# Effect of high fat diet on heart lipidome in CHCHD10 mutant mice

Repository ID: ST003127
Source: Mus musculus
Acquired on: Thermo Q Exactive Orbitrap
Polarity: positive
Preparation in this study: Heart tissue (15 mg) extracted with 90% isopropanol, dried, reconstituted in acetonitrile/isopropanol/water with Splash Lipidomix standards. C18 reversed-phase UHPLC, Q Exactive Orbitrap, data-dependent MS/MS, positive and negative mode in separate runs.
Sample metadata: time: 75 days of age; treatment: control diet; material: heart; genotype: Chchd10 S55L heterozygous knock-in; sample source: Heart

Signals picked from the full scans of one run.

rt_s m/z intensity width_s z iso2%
1385 611.555 1.2e6 7 - -
1385 313.288 1.2e6 7 - -
1385 832.700 1.1e6 11 - -
1385 413.268 9.9e5 7 - -
1385 950.732 9.5e5 12 1 -
1385 469.331 9.4e5 9 - -
1385 543.492 9.2e5 8 - -
1385 381.242 9.2e5 7 - -
1385 725.548 9.0e5 5 - -
1385 407.366 4.6e5 9 - -
1385 401.268 3.8e5 7 - -
1387 531.407 2.9e6 161 - -
1387 862.748 1.9e6 16 1 -
1387 381.351 9.6e5 5 - -
1387 589.518 5.5e5 11 - -
1387 345.206 4.3e5 9 - -
1387 666.676 3.7e5 12 - -
1388 507.346 2.4e6 9 1 -
1388 836.731 1.2e6 18 1 -
1388 865.708 1.1e6 14 - -
1388 1018.820 7.7e5 12 - -
1388 637.612 7.5e5 8 - -
1388 660.665 7.3e5 6 - -
1388 616.537 7.2e5 6 - -
1388 731.575 6.7e5 5 - -
1388 285.257 6.6e5 8 - -
1388 355.335 6.4e5 7 - -
1388 367.336 5.9e5 11 - -
1390 994.820 9.1e5 8 - -
1390 852.513 5.4e5 9 - -
1390 636.664 5.1e5 5 - -
1390 619.602 5.0e5 7 - -
1390 648.505 4.7e5 7 - -
1390 649.632 4.4e5 8 - -
1391 966.753 9.2e5 11 1 -
1391 383.330 7.1e5 11 - -
1391 940.737 5.1e5 7 1 -
1391 733.726 3.5e5 6 - -
1391 833.472 3.1e5 8 - -
1391 624.628 3.0e5 19 - -
1391 671.634 2.9e5 7 - -
1391 633.530 2.7e5 37 - -
1392 648.737 2.5e6 8 1 16
1392 1056.833 1.7e6 9 1 -
1392 789.679 1.1e6 14 - -
1392 750.660 5.5e5 8 1 -
1392 974.871 4.4e5 13 1 -
1392 607.565 4.2e5 19 - -
1392 873.753 3.6e5 14 - -
1392 994.328 3.5e5 13 - -
1392 550.628 3.1e5 21 - -
1392 996.328 2.8e5 15 - -
1392 724.644 2.8e5 8 - -
1392 684.613 2.7e5 15 - -
1392 1069.349 2.7e5 17 - -
1392 847.291 2.7e5 24 - -
1392 389.345 2.6e5 26 - -
1392 670.634 2.5e5 6 - -
1394 842.702 2.5e6 16 1 -
1394 864.705 1.5e6 12 - -
1394 549.487 1.2e6 13 - -
1394 890.722 1.1e6 13 1 -
1394 706.669 7.4e5 7 1 -
1394 776.675 4.9e5 9 1 -
1394 1000.889 4.7e5 13 1 -
1394 341.305 4.3e5 25 - -
1394 754.727 4.1e5 9 1 -
1394 642.603 3.9e5 27 - -
1394 772.274 3.7e5 23 1 54
1394 862.893 3.5e5 7 - -
1394 338.277 2.8e5 12 - -
1394 684.201 2.7e5 13 - -
1394 604.602 2.5e5 27 - -
1394 836.491 2.3e5 6 - -
1395 629.549 3.6e6 20 1 -
1395 992.769 2.3e6 8 1 -
1395 1032.834 2.0e6 9 1 -
1395 680.690 8.3e5 8 1 -
1395 920.824 7.8e5 18 - -
1395 710.665 4.6e5 7 - -
1395 808.583 4.5e5 8 - -
1395 783.573 4.4e5 8 - -
1395 551.503 4.2e5 25 - -
1395 960.858 3.9e5 12 1 -
1395 1121.996 3.5e5 39 - -
1395 895.813 3.0e5 13 - -
1395 392.287 3.0e5 23 - -
1395 921.310 2.7e5 20 1 -
1395 811.721 2.2e5 12 - -
1396 724.716 1.3e6 11 1 -
1396 838.748 1.0e6 12 1 -
1396 522.560 6.0e5 7 1 -
1396 785.587 5.0e5 20 - -
1396 808.737 4.8e5 12 - -
1396 1070.850 4.7e5 10 - -
1396 834.716 4.4e5 8 - -
1396 638.571 4.2e5 21 - -
1396 1023.883 4.0e5 9 - -
1396 734.568 3.6e5 23 - -
1396 398.435 3.3e5 8 - -
1396 956.802 3.3e5 12 1 -
1396 1049.898 3.0e5 7 - -
1396 922.838 2.7e5 26 - -
1396 986.873 2.4e5 13 - -
1396 748.526 2.3e5 20 - -
1397 712.644 2.9e6 9 1 14
1397 982.820 7.9e5 11 1 17
1397 794.645 4.7e5 11 - -
1397 997.868 4.4e5 6 1 -
1397 802.689 3.6e5 13 1 -
1397 736.061 3.5e5 29 - -
1397 1059.852 2.8e5 12 - -
1397 940.784 2.5e5 11 - -
1398 916.738 1.1e6 14 1 -
1398 894.809 5.9e5 12 - -
1398 834.753 4.9e5 11 - -
1398 587.541 2.4e5 18 - -
1400 890.779 3.5e6 21 1 -
1400 1008.834 3.5e6 11 1 -
1400 864.763 1.9e6 17 1 -
1400 870.695 4.7e5 6 1 -
1400 614.571 4.6e5 15 1 -
1400 948.967 3.5e5 10 1 -
1400 854.743 3.2e5 18 - -
1400 1071.853 3.0e5 13 - -
1401 916.795 2.4e6 21 1 -
1401 632.528 6.0e5 45 - -
1401 1034.845 5.7e5 18 - -
1401 1018.782 4.1e5 12 - -
1401 1044.800 3.6e5 6 1 -
1401 776.749 2.8e5 8 - -
1402 837.521 4.6e6 7 1 12
1402 726.659 1.0e6 15 1 -
1402 802.764 4.8e5 11 1 -
1402 832.883 3.4e5 12 1 -
1402 944.822 3.4e5 10 1 -
1402 861.773 2.2e5 8 - -
1403 840.709 3.8e6 8 1 -
1403 942.753 2.1e6 17 1 -
1403 856.723 1.9e6 15 1 21
1403 338.341 9.3e5 51 - -
1403 812.620 9.1e5 10 - -
1403 698.665 6.5e5 10 1 -
1403 1046.852 6.2e5 8 1 -
1403 996.836 6.1e5 10 - -
1403 412.451 5.8e5 8 1 -
1403 631.563 5.1e5 27 1 -
1403 790.623 4.6e5 20 - -
1403 836.612 4.0e5 21 - -
1403 768.743 3.6e5 11 - -
1403 828.780 3.4e5 8 - -
1403 776.557 3.1e5 10 - -
1403 745.557 3.1e5 18 - -
1403 970.820 3.0e5 5 - -
1403 942.808 3.0e5 25 - -
1403 769.746 3.0e5 10 - -
1403 735.573 2.8e5 14 - -
1403 746.565 2.5e5 23 - -
1403 886.748 2.3e5 11 - -
1403 639.574 2.3e5 20 - -
1403 664.631 2.2e5 17 - -
1404 752.675 2.0e6 13 1 -
1404 724.681 7.8e5 8 1 18
1404 738.731 6.8e5 10 1 -
1404 313.273 5.2e5 26 - -
1404 664.732 5.0e5 8 - -
1404 1035.851 3.6e5 14 - -
1404 662.571 2.7e5 21 - -
1405 694.706 4.5e5 7 - -
1405 896.711 3.4e5 7 1 -
1405 927.815 2.4e5 10 - -
1407 781.648 2.4e6 7 1 18
1407 1022.852 7.1e5 11 1 25
1407 665.643 6.6e5 7 1 -
1407 1084.867 4.4e5 11 1 38
1407 618.513 4.3e5 36 - -
1407 591.534 3.8e5 21 1 -
1407 936.800 3.7e5 5 1 -
1407 904.940 3.4e5 8 - -
1407 997.837 3.4e5 7 - -
1407 490.425 3.3e5 18 - -
1407 706.705 3.0e5 7 - -
1407 808.660 2.8e5 7 1 -
1407 692.662 2.7e5 12 - -
1407 924.801 2.7e5 6 - -
1407 682.670 2.4e5 8 - -
1407 790.765 2.3e5 16 - -
1407 411.361 2.2e5 7 - -
1407 988.829 2.2e5 6 - -
1408 662.947 9.9e5 110 - -
1408 647.633 3.8e5 8 - -
1408 952.834 2.7e5 12 - -
1408 1078.931 2.7e5 6 - -
1408 852.764 2.5e5 13 - -
1408 621.618 2.4e5 6 - -
1408 1002.847 2.4e5 8 - -
1408 910.785 2.3e5 7 - -
1408 536.165 2.2e5 26 - -
1408 537.536 2.2e5 24 - -
1408 339.345 2.2e5 23 - -
